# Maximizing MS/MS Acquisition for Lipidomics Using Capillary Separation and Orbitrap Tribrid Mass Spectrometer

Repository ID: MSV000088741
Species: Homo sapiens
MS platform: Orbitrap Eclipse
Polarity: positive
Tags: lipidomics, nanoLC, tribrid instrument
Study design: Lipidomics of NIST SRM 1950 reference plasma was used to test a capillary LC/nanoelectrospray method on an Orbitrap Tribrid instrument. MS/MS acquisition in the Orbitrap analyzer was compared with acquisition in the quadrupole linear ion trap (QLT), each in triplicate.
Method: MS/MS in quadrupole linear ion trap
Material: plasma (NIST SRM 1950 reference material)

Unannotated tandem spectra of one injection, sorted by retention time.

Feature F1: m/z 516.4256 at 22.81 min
355.333 = 9999
102.133 = 5488
327.167 = 5351
460.286 = 3969
404.278 = 3044
119.042 = 1238
403.251 = 1086
57.014 = 1067
155.069 = 965
81.077 = 908
85.034 = 817
121.149 = 803
348.314 = 684
262.186 = 635
346.979 = 590
270.989 = 532
457.141 = 422
73.986 = 418

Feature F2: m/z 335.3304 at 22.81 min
148.942 = 9999
85.052 = 4047
56.949 = 3744
123.046 = 2272
95.063 = 2154
71.088 = 1882
121.043 = 1843
81.061 = 1764
109.119 = 1549
317.298 = 1284
83.050 = 1231
124.931 = 1215
97.019 = 1131
219.259 = 1070
135.020 = 1053
111.039 = 1028
275.067 = 975
223.202 = 835
69.042 = 746
102.015 = 725
233.217 = 699
54.951 = 667
289.299 = 666
89.010 = 628
179.098 = 604
291.119 = 599
150.959 = 589
247.096 = 589
182.921 = 581
191.081 = 559
271.196 = 551
145.170 = 473
279.127 = 470
293.226 = 446
91.062 = 437
179.902 = 434

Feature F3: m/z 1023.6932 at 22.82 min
264.253 = 9999
161.995 = 9589
520.557 = 1982
502.438 = 748
144.057 = 598
324.078 = 561
1005.754 = 486
519.401 = 482
263.823 = 476
463.506 = 475
502.745 = 413
569.469 = 411
518.533 = 401

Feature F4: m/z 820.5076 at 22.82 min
184.101 = 9999
569.445 = 3720
752.519 = 3298
693.481 = 2732
637.584 = 2448
146.934 = 1898
185.029 = 1561
86.079 = 1380
696.445 = 1263
761.518 = 1102
547.474 = 664
284.148 = 583
569.904 = 542
731.571 = 475
735.349 = 470
282.122 = 460
80.906 = 445
140.032 = 437
264.191 = 434
95.065 = 409

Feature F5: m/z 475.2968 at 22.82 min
363.123 = 9999
307.150 = 3191
419.224 = 1675
251.078 = 990

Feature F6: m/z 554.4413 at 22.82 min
123.092 = 9999
138.079 = 4614
81.026 = 2593
115.094 = 1507
270.199 = 1142
413.306 = 1012
82.000 = 659
95.041 = 609
354.979 = 579
340.378 = 577
223.060 = 539
313.226 = 533
57.950 = 532
313.944 = 502
224.929 = 448
240.934 = 430
132.976 = 415

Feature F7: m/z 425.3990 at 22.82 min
95.076 = 9999
81.075 = 7486
243.183 = 6950
69.038 = 6703
85.089 = 5872
71.006 = 5357
97.090 = 5120
123.079 = 4671
154.876 = 4589
57.026 = 4177
83.022 = 3990
369.093 = 3974
66.970 = 3864
203.112 = 3806
98.993 = 2870
313.374 = 2614
155.205 = 2375
121.016 = 1964
355.929 = 1666
365.255 = 1638
127.092 = 1471
149.105 = 1461
139.077 = 1430
369.999 = 1366
150.976 = 1358
142.010 = 1342
58.903 = 1263
201.239 = 1242
87.932 = 1217
407.153 = 1201
183.234 = 1171
133.177 = 1142
313.049 = 1124
99.963 = 1116
161.048 = 1092
136.929 = 1062

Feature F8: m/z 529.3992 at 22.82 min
184.065 = 9999
512.376 = 2401
185.065 = 1926
105.078 = 1866
369.265 = 1776
123.080 = 643
474.249 = 612

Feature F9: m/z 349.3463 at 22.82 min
147.100 = 9999
57.013 = 6660
229.014 = 6124
68.964 = 5854
82.993 = 5608
181.102 = 4641
149.023 = 4586
97.051 = 4278
70.985 = 4125
331.256 = 3533
95.027 = 3398
111.077 = 3342
109.121 = 3308
85.074 = 2845
223.177 = 2563
81.096 = 2561
121.096 = 1929
167.031 = 1874
209.247 = 1833
293.295 = 1687
135.053 = 1684
123.047 = 1658
93.012 = 1633
163.052 = 1335
106.907 = 1153
99.100 = 1101
193.053 = 1056
125.057 = 1053
275.063 = 988
119.147 = 972
237.261 = 962
265.034 = 947
270.953 = 927
285.340 = 867
231.244 = 856
332.267 = 790

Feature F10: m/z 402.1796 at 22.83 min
99.083 = 9999
100.063 = 3125
226.045 = 2546
225.019 = 2325
296.105 = 2258
240.012 = 1737
222.109 = 1384
314.140 = 1337
347.151 = 1106
239.077 = 800
221.132 = 695
291.019 = 643
149.065 = 641
171.180 = 606
167.079 = 582
295.063 = 578
300.152 = 558
129.069 = 472
227.034 = 416
185.042 = 409

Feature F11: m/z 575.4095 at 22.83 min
283.279 = 9999
407.148 = 5758
95.072 = 5699
227.099 = 5292
350.970 = 5153
295.061 = 4920
81.024 = 4410
66.995 = 4085
83.068 = 4070
121.135 = 3896
351.300 = 3233
109.097 = 3112
339.312 = 3082
123.133 = 3017
97.116 = 2981
265.231 = 2935
149.067 = 2870
85.088 = 2808
69.055 = 2708
111.124 = 2457
463.332 = 2034
394.315 = 1970
519.413 = 1945
71.098 = 1506
163.107 = 1495
187.120 = 1420
247.188 = 1325
93.129 = 1212
282.270 = 1198
153.048 = 1095
239.234 = 1092
107.038 = 921
338.199 = 853
321.245 = 705
219.046 = 698
420.413 = 653

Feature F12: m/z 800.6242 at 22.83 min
619.522 = 9999
743.521 = 3086
146.989 = 1894
382.369 = 1255
86.109 = 1184
184.090 = 1019
597.548 = 950
381.306 = 914
383.282 = 833
311.258 = 539
605.584 = 524

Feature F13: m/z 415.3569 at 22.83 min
119.092 = 9999
120.094 = 6562
150.941 = 2617
152.033 = 981
191.067 = 722
178.064 = 574
176.999 = 542
135.096 = 475
206.088 = 439

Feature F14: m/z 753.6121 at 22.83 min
184.027 = 9999
571.498 = 1681
695.504 = 937
146.975 = 914
85.991 = 561
549.473 = 471
570.452 = 418

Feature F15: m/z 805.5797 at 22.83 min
184.069 = 9999
745.638 = 5118
685.627 = 1882
185.096 = 1346
463.335 = 1264
365.276 = 919
267.279 = 865
622.582 = 495

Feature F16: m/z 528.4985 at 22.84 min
102.079 = 9999
104.102 = 3374
184.018 = 3325
472.336 = 1958
510.397 = 1744
283.333 = 947
85.052 = 850
132.922 = 428
71.101 = 422

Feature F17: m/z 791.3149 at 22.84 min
184.050 = 9999
231.117 = 4572
230.145 = 3530
608.603 = 1805
185.020 = 1369
86.041 = 1352
540.511 = 1152
490.037 = 967
491.079 = 813
773.496 = 762
664.512 = 733
147.033 = 622
490.748 = 573
95.082 = 554
732.567 = 446
700.220 = 442
104.123 = 418
705.900 = 407

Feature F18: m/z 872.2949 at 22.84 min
590.226 = 9999
589.875 = 9823
268.315 = 7612
633.963 = 4487
83.058 = 3654
97.054 = 3584
111.112 = 1571
828.250 = 1457
126.153 = 1317
481.780 = 1019
170.181 = 899
184.040 = 868
503.456 = 809
237.991 = 806
81.023 = 723
154.155 = 718
774.242 = 662
621.396 = 646
831.493 = 618
693.491 = 570
74.069 = 557
85.107 = 553
168.107 = 541
182.056 = 535
589.561 = 500
578.501 = 493
555.140 = 447
634.478 = 433
519.606 = 424
280.889 = 422
220.875 = 410
540.221 = 404
631.471 = 403

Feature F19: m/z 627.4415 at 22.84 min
571.466 = 9999
461.332 = 6396
431.252 = 3828
487.353 = 2785
340.393 = 1496
449.298 = 1277
527.266 = 981
341.346 = 916
543.452 = 893
527.590 = 791
95.027 = 776
515.346 = 743
339.293 = 729
525.476 = 614
592.507 = 457
123.100 = 429
227.107 = 420

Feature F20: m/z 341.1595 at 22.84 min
99.077 = 9999
91.077 = 5781
72.947 = 4809
324.938 = 2135
56.962 = 771
81.037 = 602
70.996 = 488
84.961 = 429
225.088 = 400

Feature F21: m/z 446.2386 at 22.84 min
99.049 = 9999
360.024 = 7807
428.396 = 3779
203.145 = 2697
359.094 = 2026
204.086 = 1968
91.108 = 1863
73.001 = 1758
166.950 = 1710
139.070 = 1682
149.080 = 1471
341.923 = 1099
165.012 = 1052
95.059 = 995
140.106 = 964
149.984 = 937
97.126 = 902
71.019 = 886
186.093 = 867
205.206 = 843
81.050 = 837
111.104 = 834
224.964 = 823
69.100 = 782
83.053 = 773
57.004 = 760
358.657 = 716
166.068 = 709
123.070 = 682
92.058 = 636
204.895 = 625
163.118 = 611
325.824 = 599
167.952 = 586
185.041 = 561
418.513 = 487

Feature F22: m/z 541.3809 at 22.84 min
431.337 = 9999
487.363 = 6318
375.216 = 664
430.280 = 496

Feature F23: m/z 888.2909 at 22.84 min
267.175 = 9999
310.372 = 6313
197.184 = 1565
109.014 = 1008
123.126 = 882
292.244 = 853
141.973 = 752
81.080 = 671
82.999 = 588
85.037 = 568
620.351 = 445
265.991 = 424

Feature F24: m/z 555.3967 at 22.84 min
499.289 = 9999
443.292 = 6786
123.072 = 1658
387.269 = 829
138.133 = 756
81.049 = 723
499.921 = 476

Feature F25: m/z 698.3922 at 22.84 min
119.117 = 9999
239.052 = 3115
225.064 = 2419
221.076 = 1916
295.122 = 1874
299.027 = 1839
515.513 = 1560
369.106 = 1514
639.503 = 1395
149.046 = 1120
167.040 = 1078
681.441 = 510

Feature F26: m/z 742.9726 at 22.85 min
537.959 = 9999
619.904 = 9940
411.691 = 5102
510.889 = 5068
495.765 = 3676
183.923 = 2873
469.022 = 2707
619.403 = 2059
453.508 = 1824
383.814 = 1822
524.736 = 1726
482.790 = 1592
453.854 = 1534
467.903 = 1482
399.836 = 1305
577.930 = 1204
398.676 = 1198
427.014 = 1034
496.248 = 981
425.011 = 962
553.902 = 909
124.967 = 893
184.925 = 889
497.775 = 801
620.653 = 677
445.033 = 648
422.142 = 647
466.932 = 643
570.098 = 635
147.141 = 590
417.054 = 577
501.424 = 574
549.897 = 571
369.709 = 567
85.084 = 531
361.125 = 529

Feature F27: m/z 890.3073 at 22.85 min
590.147 = 9999
294.230 = 5878
311.258 = 5727
269.169 = 5522
268.247 = 5361
872.634 = 5185
267.271 = 4528
464.239 = 4304
83.102 = 4235
589.632 = 4096
97.095 = 3789
633.677 = 3527
111.070 = 3022
184.077 = 2768
310.269 = 2759
85.981 = 2746
603.167 = 2524
633.999 = 2474
568.690 = 2461
345.970 = 2191
622.617 = 2168
95.060 = 2041
418.889 = 1960
285.067 = 1930
355.047 = 1881
813.290 = 1789
595.517 = 1777
311.823 = 1737
373.236 = 1731
385.719 = 1727
284.117 = 1675
201.118 = 1664
872.297 = 1628
752.440 = 1610
466.066 = 1571
298.953 = 1516

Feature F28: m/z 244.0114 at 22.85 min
55.025 = 9999
162.978 = 9462
99.020 = 8544
83.112 = 8227
160.965 = 7782
84.101 = 7001
216.949 = 5766
144.905 = 5537
56.905 = 3088
72.968 = 3047
227.068 = 2795
81.000 = 2763
55.917 = 2551
105.032 = 2330
109.111 = 2168
132.996 = 2147
111.043 = 2143
147.099 = 2064
113.950 = 1921
96.956 = 1778
157.178 = 1770
149.075 = 1734
86.108 = 1505
170.822 = 1332
219.060 = 1284
90.932 = 1147
174.999 = 1128
142.903 = 1119
73.968 = 1107
107.038 = 1090
69.000 = 1077
130.926 = 1059
179.094 = 1034
185.172 = 1009
86.910 = 976
159.017 = 918

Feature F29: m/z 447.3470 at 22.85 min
149.033 = 9999
362.032 = 5419
150.096 = 4831
85.093 = 2785
167.082 = 2676
57.024 = 2629
71.023 = 2522
430.312 = 2397
199.154 = 2353
359.998 = 1573
361.057 = 1538
69.018 = 1476
133.083 = 1443
99.014 = 1284
72.945 = 1271
170.990 = 1247
90.994 = 1091
181.124 = 943
80.984 = 756
151.031 = 735
124.986 = 712
344.315 = 653
135.023 = 605
95.099 = 591
284.807 = 587
164.116 = 575
406.401 = 562
358.958 = 498
169.060 = 483
230.194 = 479
99.965 = 461
165.952 = 439
169.941 = 435
121.026 = 430
301.986 = 425
58.942 = 425

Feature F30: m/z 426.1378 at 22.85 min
228.943 = 9999
270.929 = 6801
355.681 = 3425
349.304 = 1710
57.025 = 1611
95.130 = 1539
100.975 = 1507
155.103 = 1417
71.089 = 1401
348.914 = 1068
383.661 = 1034
81.089 = 892
370.330 = 805
326.395 = 742
210.171 = 720
354.890 = 700
69.037 = 661
243.184 = 660
156.098 = 649
184.148 = 608
314.234 = 601
289.076 = 562
395.172 = 520
384.807 = 512
244.218 = 509
233.056 = 499
311.179 = 452
285.041 = 446
110.062 = 444
97.002 = 418
112.941 = 417

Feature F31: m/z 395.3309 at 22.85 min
395.331 = 9999
68.964 = 1155
81.041 = 1142
83.078 = 778
85.058 = 760
56.977 = 749
95.106 = 715
339.200 = 704
125.063 = 701
109.113 = 584
377.206 = 559
71.084 = 536
111.072 = 402
133.087 = 366
135.085 = 355
101.041 = 283
123.092 = 279
121.001 = 278
225.116 = 277
335.219 = 269
67.073 = 265
227.055 = 253
231.201 = 236
107.122 = 210
193.181 = 206
145.119 = 204
54.997 = 202
185.227 = 199
348.985 = 189
113.115 = 179
163.027 = 173
183.104 = 168
129.104 = 164
217.211 = 161
124.099 = 160
325.007 = 155

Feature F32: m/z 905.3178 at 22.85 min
267.278 = 9999
310.247 = 7167
197.039 = 1140
108.939 = 962
540.498 = 796
95.087 = 791
123.107 = 758
628.634 = 742
723.580 = 681
86.026 = 678
340.216 = 662
696.873 = 587
334.197 = 502
626.884 = 496
664.672 = 489
646.687 = 462
723.239 = 450
97.109 = 440
331.404 = 428
267.932 = 405

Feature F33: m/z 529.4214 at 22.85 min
184.095 = 9999
104.124 = 7548
123.119 = 3008
511.456 = 1886
82.945 = 1417
84.003 = 1359
125.063 = 928
86.082 = 814
122.102 = 637
81.052 = 629
102.093 = 520
112.052 = 464
473.347 = 409

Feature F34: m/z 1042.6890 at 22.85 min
538.602 = 9999
556.588 = 3174
520.575 = 1908
282.349 = 1782
300.268 = 1426
318.217 = 1205

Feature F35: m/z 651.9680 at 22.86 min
552.023 = 9999
383.675 = 2231
509.747 = 2179
467.692 = 1767
482.697 = 1752
524.993 = 1575
425.821 = 1573
468.108 = 1570
524.643 = 1328
355.770 = 1069
510.172 = 967
541.936 = 901
584.135 = 877
592.173 = 808
399.899 = 681
583.791 = 623
483.105 = 590
220.758 = 487
135.004 = 448
551.605 = 445
513.410 = 444
554.213 = 441
459.072 = 438
381.778 = 415
93.115 = 415
484.959 = 415

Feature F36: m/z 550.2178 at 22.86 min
384.803 = 9999
426.867 = 8446
313.132 = 7031
468.961 = 5322
239.049 = 3742
222.089 = 3630
356.725 = 3520
223.129 = 3327
240.075 = 3213
241.041 = 3073
441.255 = 2473
224.962 = 1959
227.019 = 1811
497.310 = 1786
220.991 = 1680
297.042 = 1586
149.097 = 1352
224.052 = 1334
300.875 = 1291
357.156 = 1290
296.034 = 1178
226.033 = 1152
167.169 = 1113
299.934 = 1083
298.190 = 1066
298.980 = 967
510.853 = 936
228.032 = 902
73.057 = 900
295.098 = 885
494.314 = 873
355.140 = 869
169.044 = 713
301.826 = 673
389.185 = 643
356.133 = 586

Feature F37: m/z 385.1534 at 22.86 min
331.154 = 9999
227.000 = 9740
225.103 = 4997
223.037 = 4834
301.087 = 3457
241.140 = 2942
297.976 = 2925
161.929 = 2517
275.051 = 2450
149.077 = 2347
56.991 = 2317
369.349 = 2121
240.188 = 1854
151.014 = 1758
91.018 = 1551
225.949 = 1525
246.109 = 1499
167.047 = 1401
73.062 = 1326
164.925 = 1282
95.089 = 1243
220.902 = 1201
239.003 = 1131
93.030 = 1006
298.925 = 983
218.990 = 968
99.051 = 966
69.044 = 945
134.976 = 905
107.034 = 900
257.216 = 872
299.268 = 807
303.114 = 759
74.081 = 730
169.128 = 727
264.103 = 723

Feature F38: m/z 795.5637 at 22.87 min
183.998 = 9999
185.027 = 4004
186.064 = 2386
795.558 = 902
86.056 = 738
736.455 = 448

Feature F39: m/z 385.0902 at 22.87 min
225.034 = 9999
356.810 = 5156
239.035 = 4052
98.991 = 3425
221.074 = 3398
298.994 = 2309
91.040 = 1734
149.041 = 1660
166.997 = 1484
295.029 = 1371
73.022 = 1271
227.017 = 1200
244.051 = 853
159.942 = 724
313.085 = 657
216.045 = 484
202.150 = 458
334.769 = 422
184.005 = 401

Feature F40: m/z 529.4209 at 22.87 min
184.092 = 9999
104.065 = 8193
123.124 = 3974
185.145 = 3396
83.020 = 2333
512.403 = 1837
105.097 = 1826
84.005 = 1634
369.289 = 1594
125.101 = 1368
86.046 = 1056
81.063 = 651
140.056 = 566
126.046 = 484
122.115 = 414
268.247 = 414
